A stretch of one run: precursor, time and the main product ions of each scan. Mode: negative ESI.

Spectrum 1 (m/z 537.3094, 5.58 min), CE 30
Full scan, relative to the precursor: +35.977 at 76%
145.0282 100
375.0716 29
413.2342 62
431.2438 50
505.2832 42

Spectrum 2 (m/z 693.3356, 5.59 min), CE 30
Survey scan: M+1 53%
249.1846 97
397.1367 100
421.3515 23

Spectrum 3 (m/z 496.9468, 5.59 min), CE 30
314.0420 30
416.9877 100

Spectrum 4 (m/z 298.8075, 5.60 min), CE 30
119.5416 11
126.9038 100

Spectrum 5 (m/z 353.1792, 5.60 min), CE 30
183.0112 63
191.0554 100
353.1804 50

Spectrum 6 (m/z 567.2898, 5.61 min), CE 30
421.7001 100

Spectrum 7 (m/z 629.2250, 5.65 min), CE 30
161.0239 84
629.2332 100

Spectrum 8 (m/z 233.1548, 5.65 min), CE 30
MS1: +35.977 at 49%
233.1555 100

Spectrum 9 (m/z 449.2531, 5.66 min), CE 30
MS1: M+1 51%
152.9965 43
161.0246 100
179.0358 29

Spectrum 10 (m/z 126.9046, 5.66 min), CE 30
126.9056 100

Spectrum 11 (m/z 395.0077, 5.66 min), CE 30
315.0548 100

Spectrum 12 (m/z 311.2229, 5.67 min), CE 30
149.0962 100

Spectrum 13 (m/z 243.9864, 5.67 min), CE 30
103.2017 37
242.0173 100

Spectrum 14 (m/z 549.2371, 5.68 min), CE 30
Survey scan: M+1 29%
225.0077 25
549.2385 100

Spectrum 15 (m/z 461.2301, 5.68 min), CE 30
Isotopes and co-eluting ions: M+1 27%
275.1992 32
293.2120 100

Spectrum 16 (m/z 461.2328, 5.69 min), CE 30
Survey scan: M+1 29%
275.2101 25
293.2104 100

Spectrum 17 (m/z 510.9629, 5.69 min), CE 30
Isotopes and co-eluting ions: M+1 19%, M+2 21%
313.0369 43
431.0083 100

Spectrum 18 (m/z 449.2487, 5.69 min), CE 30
161.0226 100

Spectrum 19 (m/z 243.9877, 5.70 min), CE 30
241.0164 100
242.0203 96

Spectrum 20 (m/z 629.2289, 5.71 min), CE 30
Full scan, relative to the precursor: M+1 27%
295.1060 35
311.1036 34
468.1809 100
629.2244 49

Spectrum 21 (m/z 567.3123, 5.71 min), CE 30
493.2815 100

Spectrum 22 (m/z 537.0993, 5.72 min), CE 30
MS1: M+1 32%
375.0717 100

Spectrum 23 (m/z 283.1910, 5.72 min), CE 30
179.9682 100

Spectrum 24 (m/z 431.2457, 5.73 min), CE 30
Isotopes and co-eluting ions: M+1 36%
145.0293 100

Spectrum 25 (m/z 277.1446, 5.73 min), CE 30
205.1607 100

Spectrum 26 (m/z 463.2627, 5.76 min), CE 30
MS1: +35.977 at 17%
145.0281 100
163.0399 28
285.2046 25
295.2277 57

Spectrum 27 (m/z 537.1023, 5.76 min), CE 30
375.0714 100

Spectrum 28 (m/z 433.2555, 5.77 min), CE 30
145.0300 100
163.0397 34
193.8936 19

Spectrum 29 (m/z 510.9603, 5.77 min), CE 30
431.0063 100

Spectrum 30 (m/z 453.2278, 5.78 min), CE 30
166.4914 100

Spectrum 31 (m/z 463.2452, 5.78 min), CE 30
145.0292 100
163.0390 17
295.2269 42

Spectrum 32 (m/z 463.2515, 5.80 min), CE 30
145.0295 100
161.0222 11
163.0400 38
277.2169 18
285.2064 27
295.2294 50

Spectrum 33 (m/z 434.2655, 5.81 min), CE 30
145.0290 100

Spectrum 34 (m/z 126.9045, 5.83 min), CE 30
126.9046 100

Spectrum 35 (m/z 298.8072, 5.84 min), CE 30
126.9038 100

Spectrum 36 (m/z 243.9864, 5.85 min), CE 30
242.0218 100

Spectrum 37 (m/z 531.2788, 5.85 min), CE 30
249.1860 100
270.3489 10
295.2269 28

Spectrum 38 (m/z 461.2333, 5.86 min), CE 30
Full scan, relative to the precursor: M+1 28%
293.2115 100

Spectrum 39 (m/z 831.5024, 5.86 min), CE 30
241.0227 30
831.5038 100

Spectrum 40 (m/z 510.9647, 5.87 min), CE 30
313.0437 19
431.0078 100

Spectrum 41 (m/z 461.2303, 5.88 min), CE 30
293.2122 100

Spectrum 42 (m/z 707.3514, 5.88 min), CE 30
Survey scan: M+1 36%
263.1996 63
277.2174 63
279.2331 20
397.1370 100
415.1490 49

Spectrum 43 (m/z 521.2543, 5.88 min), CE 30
221.4008 100

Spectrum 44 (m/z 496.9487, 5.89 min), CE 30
245.0434 44
312.8761 20
314.0407 22
363.8033 21
416.9908 100

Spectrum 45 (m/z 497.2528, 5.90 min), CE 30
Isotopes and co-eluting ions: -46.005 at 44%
245.0436 100
314.0494 84

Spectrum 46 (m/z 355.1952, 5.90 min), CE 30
199.0051 84
355.1949 100

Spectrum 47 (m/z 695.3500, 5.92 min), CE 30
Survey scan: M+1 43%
251.2038 100
304.9171 24

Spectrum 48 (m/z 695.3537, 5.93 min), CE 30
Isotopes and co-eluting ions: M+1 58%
251.2018 37
397.1358 100

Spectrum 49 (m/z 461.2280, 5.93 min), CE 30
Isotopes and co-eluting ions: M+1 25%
293.2131 100

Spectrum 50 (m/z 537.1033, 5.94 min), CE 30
375.0707 100

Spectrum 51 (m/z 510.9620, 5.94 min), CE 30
431.0065 100

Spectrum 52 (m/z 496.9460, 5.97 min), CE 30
152.9953 39
245.0435 100
416.9926 41

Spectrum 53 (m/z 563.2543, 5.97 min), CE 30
172.8899 13
563.2525 100

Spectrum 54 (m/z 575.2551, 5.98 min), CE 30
225.0072 46
293.2149 58
575.2563 100

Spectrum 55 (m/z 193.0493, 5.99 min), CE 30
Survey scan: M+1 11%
115.0188 30
133.0291 100

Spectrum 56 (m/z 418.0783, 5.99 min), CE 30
313.0297 100
349.0044 47

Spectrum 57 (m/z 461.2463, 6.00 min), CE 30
133.0292 85
147.9475 45
175.0412 100

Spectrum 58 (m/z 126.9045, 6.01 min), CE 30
126.9050 100

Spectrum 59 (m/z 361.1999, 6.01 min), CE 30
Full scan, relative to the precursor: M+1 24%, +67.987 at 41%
357.4841 100

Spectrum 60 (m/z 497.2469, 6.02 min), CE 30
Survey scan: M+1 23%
152.9957 100
245.0426 99
429.2296 53
461.2522 94

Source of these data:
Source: Ipomoea batatas
Mass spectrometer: Shimadzu LCMS-9030
Strain: Atacama
Extract: 80% methanol
Method: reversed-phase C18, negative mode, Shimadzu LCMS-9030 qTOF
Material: leaves
This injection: chromatography: Reversed phase; Shim pack Velox C18 (100 x 2.1 mm, 2.7 um); number: 3
Study: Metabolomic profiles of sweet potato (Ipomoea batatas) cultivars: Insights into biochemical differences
